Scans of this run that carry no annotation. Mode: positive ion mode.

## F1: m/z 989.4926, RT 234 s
mz,intensity
212.1001,155
229.1516,290
437.1699,70
440.2481,999
441.2493,360
442.2381,67
550.2404,94
553.3301,69
761.3312,72
989.4916,318

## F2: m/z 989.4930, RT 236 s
mz,intensity
212.1030,91
229.1542,196
437.1680,76
440.2503,999
441.2519,211
442.2562,46
522.2561,46
550.2506,135
761.3459,66
989.5035,245

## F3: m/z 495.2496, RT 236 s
mz,intensity
120.0761,73
167.0815,76
207.1117,999
208.1141,114
212.1024,230
229.1531,729
230.1568,192
235.1066,230
437.1590,71
440.2556,119

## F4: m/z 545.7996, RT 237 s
mz,intensity
143.1165,384
171.1116,179
217.1321,999
218.1346,273
227.0994,148
229.1485,205
245.1242,655
326.1684,203
450.2744,192
460.7441,150

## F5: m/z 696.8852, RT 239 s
mz,intensity
136.0716,120
169.1299,171
223.1021,158
244.1314,154
258.1106,429
263.1360,451
284.1210,131
374.1736,155
473.2490,286
695.3432,999

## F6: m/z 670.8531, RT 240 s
mz,intensity
136.0756,115
173.1263,186
201.1221,663
213.1222,91
227.1032,286
283.1447,99
300.1904,549
358.1974,999
359.1996,215
634.3378,220

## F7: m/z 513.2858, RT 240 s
mz,intensity
86.0933,49
171.1489,239
199.1431,165
227.1039,76
245.1115,999
246.1127,131
342.1834,96
427.2622,62
455.2607,175
472.2929,56

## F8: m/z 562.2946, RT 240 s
mz,intensity
120.0796,241
173.0900,95
197.1249,107
217.1288,205
244.1320,113
245.1241,114
263.1373,999
341.1737,143
374.1698,132
536.2908,116

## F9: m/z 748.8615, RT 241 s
mz,intensity
102.0543,63
196.0633,114
200.1388,66
213.1243,188
215.1373,88
259.0761,140
263.1370,999
264.1409,109
277.0831,274
503.1846,79

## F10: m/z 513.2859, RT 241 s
mz,intensity
171.1465,161
199.1438,130
209.0890,51
217.1288,57
245.1095,999
246.1166,99
342.1768,47
343.1783,54
455.2614,121
456.2726,46

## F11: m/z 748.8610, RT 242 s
mz,intensity
166.0833,64
196.0578,132
213.1235,80
217.1317,81
259.0714,80
263.1385,999
264.1417,189
277.0838,292
374.1631,67
392.1769,86

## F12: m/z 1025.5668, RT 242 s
mz,intensity
342.1838,113
373.1739,124
455.2638,103
583.3133,141
653.4070,109
781.4614,312
782.4592,206
827.4273,617
828.4384,424
1025.5663,999

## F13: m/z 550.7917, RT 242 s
mz,intensity
116.0700,85
136.0736,114
183.1478,128
213.0851,128
217.1305,73
230.1116,999
231.1102,88
235.1409,90
337.2164,165
365.2143,94

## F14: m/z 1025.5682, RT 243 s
mz,intensity
342.1783,115
373.1685,172
583.3219,210
653.4012,115
781.4499,430
782.4598,278
827.4306,999
828.4355,358
829.4286,182
1025.5710,978

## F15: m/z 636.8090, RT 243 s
mz,intensity
159.0725,70
167.0806,59
183.1497,58
187.0715,70
212.1004,174
229.1533,999
230.1557,174
440.2461,344
534.2217,100
553.3307,65

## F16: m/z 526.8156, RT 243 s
mz,intensity
110.0707,54
171.1097,75
171.1464,54
187.1061,264
215.0999,97
229.1528,999
230.1608,164
244.0869,55
245.1338,49
526.8110,47

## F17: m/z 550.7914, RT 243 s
mz,intensity
136.0749,260
183.1483,125
213.0835,181
217.1288,100
230.1115,999
231.1157,181
235.1473,98
263.1335,98
337.2216,129
365.2182,270

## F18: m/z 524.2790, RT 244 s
mz,intensity
171.1110,65
171.1469,77
187.1069,360
188.1069,47
199.1421,76
215.1021,53
229.1525,999
230.1572,84
245.1183,59
441.7612,95

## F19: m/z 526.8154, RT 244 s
mz,intensity
86.0950,37
169.1310,43
171.1131,56
171.1469,34
183.1479,35
187.1069,159
229.1528,999
230.1559,169
441.7599,57
523.3312,39

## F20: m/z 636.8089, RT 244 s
mz,intensity
159.0751,48
187.0696,65
212.1006,146
229.1529,999
230.1560,143
309.1431,38
343.1975,48
440.2502,237
441.2536,63
534.2200,42

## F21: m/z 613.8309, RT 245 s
mz,intensity
173.1254,286
201.1226,999
217.1306,195
229.1460,109
235.1428,248
263.1348,163
300.1884,728
301.1990,125
520.2885,555
521.2880,112

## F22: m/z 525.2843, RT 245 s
mz,intensity
86.0945,29
169.1320,23
171.1085,54
187.1058,84
215.0996,31
229.1516,999
230.1548,101
441.7605,71
442.2628,49
523.3256,41

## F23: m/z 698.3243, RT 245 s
mz,intensity
86.0979,94
217.0769,112
229.1530,999
230.1578,321
244.1317,73
288.1198,236
440.2489,414
441.2465,81
462.2338,102
698.3208,90

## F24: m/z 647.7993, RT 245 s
mz,intensity
129.0977,102
159.0759,264
166.0534,137
185.0916,149
187.0685,96
229.1527,999
230.1528,322
263.1349,139
440.2558,107
601.2930,99

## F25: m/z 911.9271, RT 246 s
mz,intensity
229.1531,848
230.1572,127
287.1318,103
440.2477,999
441.2505,168
450.1952,104
551.2419,102
719.2957,90
737.3112,330
738.3220,260

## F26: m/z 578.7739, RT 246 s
mz,intensity
136.0735,87
229.1518,179
230.1492,67
233.1302,90
263.1353,63
279.1320,999
280.1337,220
357.1474,107
504.2191,122
539.2463,61

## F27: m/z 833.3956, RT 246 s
mz,intensity
212.1023,160
229.1537,999
230.1553,105
263.1357,58
309.1559,63
341.1869,79
440.2487,942
441.2498,238
579.2434,97
755.3909,111

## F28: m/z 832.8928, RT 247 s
mz,intensity
212.1004,109
229.1530,887
230.1553,147
343.1925,72
440.2475,999
441.2503,248
442.2532,48
553.3295,52
579.2355,208
580.2416,56

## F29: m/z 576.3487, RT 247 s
mz,intensity
185.1628,685
186.1663,86
187.1063,74
213.1587,389
229.1529,999
230.1530,125
233.1302,56
270.1814,70
279.1309,717
280.1324,91

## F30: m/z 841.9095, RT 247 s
mz,intensity
212.1006,209
229.1525,759
292.1313,94
341.1782,69
440.2478,999
441.2520,261
442.2617,69
579.2455,232
580.2354,73
755.3872,115

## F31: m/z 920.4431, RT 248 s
mz,intensity
229.1533,999
230.1574,156
440.2430,943
441.2476,159
640.3666,406
641.3676,184
666.2699,128
737.3017,268
738.2914,215
918.4795,667

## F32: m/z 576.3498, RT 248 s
mz,intensity
86.0948,44
185.1636,768
186.1657,83
213.1594,377
214.1587,55
229.1538,999
230.1569,90
270.1808,65
279.1326,147
576.3495,65

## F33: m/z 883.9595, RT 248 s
mz,intensity
201.1232,143
229.1501,308
244.1273,999
245.1274,159
300.1890,541
435.2621,193
440.2455,220
463.2544,490
464.2502,114
883.9570,585

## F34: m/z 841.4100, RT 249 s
mz,intensity
212.1023,138
229.1535,827
230.1586,156
244.1283,95
245.1164,83
440.2437,999
441.2485,321
491.1836,86
579.2391,204
755.3957,83

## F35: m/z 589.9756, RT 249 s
mz,intensity
136.0719,168
147.0730,140
173.1233,266
201.1220,492
217.1297,193
244.1262,999
245.1317,250
263.1369,256
286.1383,314
300.1894,405

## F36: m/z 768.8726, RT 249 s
mz,intensity
136.0743,180
229.1528,999
230.1155,168
230.1579,276
231.1698,155
244.1272,302
323.1675,230
440.2481,234
527.2780,198
734.3273,144

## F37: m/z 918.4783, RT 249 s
mz,intensity
159.0710,208
229.1534,671
244.1243,221
245.1257,193
263.1462,177
305.1579,170
310.1550,170
440.2522,517
640.3664,999
641.3577,456

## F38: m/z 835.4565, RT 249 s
mz,intensity
212.1017,99
229.1531,999
230.1575,97
323.1714,87
343.1966,73
358.1959,122
359.2057,82
440.2481,703
441.2545,235
579.2377,119

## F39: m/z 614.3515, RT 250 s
mz,intensity
155.0796,281
215.1368,999
216.1387,130
227.1728,86
263.1308,91
272.1577,541
273.1618,97
292.1262,109
385.2420,145
581.3604,112

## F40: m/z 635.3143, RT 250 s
mz,intensity
110.0691,43
136.0732,55
215.1348,53
229.1134,52
229.1528,103
233.1257,62
279.1314,999
280.1299,147
539.2357,67
618.2825,56

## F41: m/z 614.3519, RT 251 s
mz,intensity
136.0726,79
155.0800,313
215.1371,999
216.1397,154
227.1733,152
272.1574,637
292.1256,145
385.2362,125
421.1746,81
581.3571,88

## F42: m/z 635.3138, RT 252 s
mz,intensity
136.0762,66
187.1082,47
229.1523,147
233.1266,70
263.1383,65
279.1326,999
280.1374,136
358.1323,45
539.2516,44
600.2772,44

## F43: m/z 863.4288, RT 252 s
mz,intensity
187.1024,71
215.1336,96
216.1380,70
230.1113,278
266.1108,71
392.1864,76
732.8415,79
762.6614,72
838.4424,70
863.4349,999

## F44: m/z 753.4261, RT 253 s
mz,intensity
229.1536,999
230.1112,236
258.1062,719
437.2014,338
454.2292,191
567.3113,323
624.8750,361
625.3776,253
744.9180,192
753.4257,954

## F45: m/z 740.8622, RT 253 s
mz,intensity
213.1228,37
217.1337,115
233.0956,88
245.1280,65
261.0881,109
263.1371,999
264.1387,132
358.1360,37
392.1850,77
610.8089,53

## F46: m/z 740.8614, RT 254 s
mz,intensity
166.0828,44
217.1324,100
233.0931,150
245.1299,103
261.0867,92
263.1372,999
264.1413,165
392.1812,81
477.2073,56
611.3317,41

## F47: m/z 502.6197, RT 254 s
mz,intensity
169.1320,327
183.1443,83
197.1279,313
212.1008,132
213.0840,86
229.1519,999
230.1117,266
240.0950,195
258.1057,262
437.2036,104

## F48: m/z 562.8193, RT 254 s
mz,intensity
118.0853,134
171.1479,328
199.1074,289
199.1428,724
227.1003,425
229.1194,171
245.1120,999
342.1777,271
344.1823,517
455.2647,141

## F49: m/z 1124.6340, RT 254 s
mz,intensity
472.2376,95
583.3282,243
781.4699,211
782.4766,156
827.4285,186
880.5343,210
926.5022,217
927.4968,242
928.4984,87
1124.6278,999

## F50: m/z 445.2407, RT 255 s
mz,intensity
136.0745,999
155.0814,297
217.1336,323
229.1528,870
230.1518,167
235.1423,300
245.1267,351
286.1712,164
383.2229,303
384.2264,165

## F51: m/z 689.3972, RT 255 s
mz,intensity
229.1532,999
230.1575,127
280.1649,164
308.1593,113
326.1696,161
393.2498,164
421.2464,113
439.2554,105
478.2683,133
689.3987,239

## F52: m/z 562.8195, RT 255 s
mz,intensity
171.1478,467
199.1058,232
199.1415,618
227.1024,289
245.1117,999
246.1161,254
342.1809,156
344.1829,605
472.2851,102
555.3323,118

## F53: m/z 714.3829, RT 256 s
mz,intensity
171.1494,170
175.1069,470
199.1427,239
322.1404,829
421.2119,173
473.2032,133
583.3182,421
647.3054,999
648.2987,255
653.3931,128

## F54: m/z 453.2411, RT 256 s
mz,intensity
118.0869,403
120.0791,955
199.1062,496
217.1324,871
219.1467,658
227.1006,769
229.1176,429
245.1246,539
247.1398,644
344.1831,999

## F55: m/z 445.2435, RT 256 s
mz,intensity
127.0876,114
136.0746,999
155.0814,240
173.1288,354
217.1365,153
229.1534,599
235.1447,502
245.1283,196
383.2301,520
399.2018,172

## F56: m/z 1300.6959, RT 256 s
mz,intensity
231.1268,44
594.3246,244
595.3261,67
717.4072,43
838.4530,90
839.4552,63
1071.6091,42
1072.5887,55
1141.8901,40
1300.6979,999

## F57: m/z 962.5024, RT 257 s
mz,intensity
326.1700,209
471.2233,106
548.2744,848
549.2768,260
570.2947,164
740.4039,308
741.4020,112
792.3960,616
793.4001,315
962.5050,999

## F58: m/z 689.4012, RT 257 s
mz,intensity
199.1087,78
229.1536,999
230.1570,141
280.1669,173
326.1684,101
393.2514,173
421.2430,129
478.2690,131
496.2777,78
689.3923,165

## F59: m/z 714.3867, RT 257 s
mz,intensity
171.1477,291
175.1062,423
199.1421,262
322.1412,788
421.2128,176
473.2053,201
583.3163,391
647.3079,999
648.3089,354
653.4034,183

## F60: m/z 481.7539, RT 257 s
mz,intensity
120.0798,999
121.0833,108
143.1167,131
199.1061,134
217.1336,226
223.1075,544
227.1023,542
245.1291,272
326.1709,387
471.2238,244

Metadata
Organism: Mus musculus
MS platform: maXis
Study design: Fecal cultures were incubated with microbially conjugated bile acids (amino acid conjugates of Gly, Ile, Leu, Phe, Tyr) at three concentrations. Blanks, extraction blanks, no-sample wells and unexposed fecal samples serve as controls.
Preparation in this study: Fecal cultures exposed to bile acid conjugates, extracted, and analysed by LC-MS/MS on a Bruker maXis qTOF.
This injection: method: LC-MS maXis; dose: 25 uM; material: fecal culture; treatment: Ile-conjugated bile acid
Dataset: Fecul Cultures with Microbially Conjugated Bile Acids
Keywords: Bile acid
Repository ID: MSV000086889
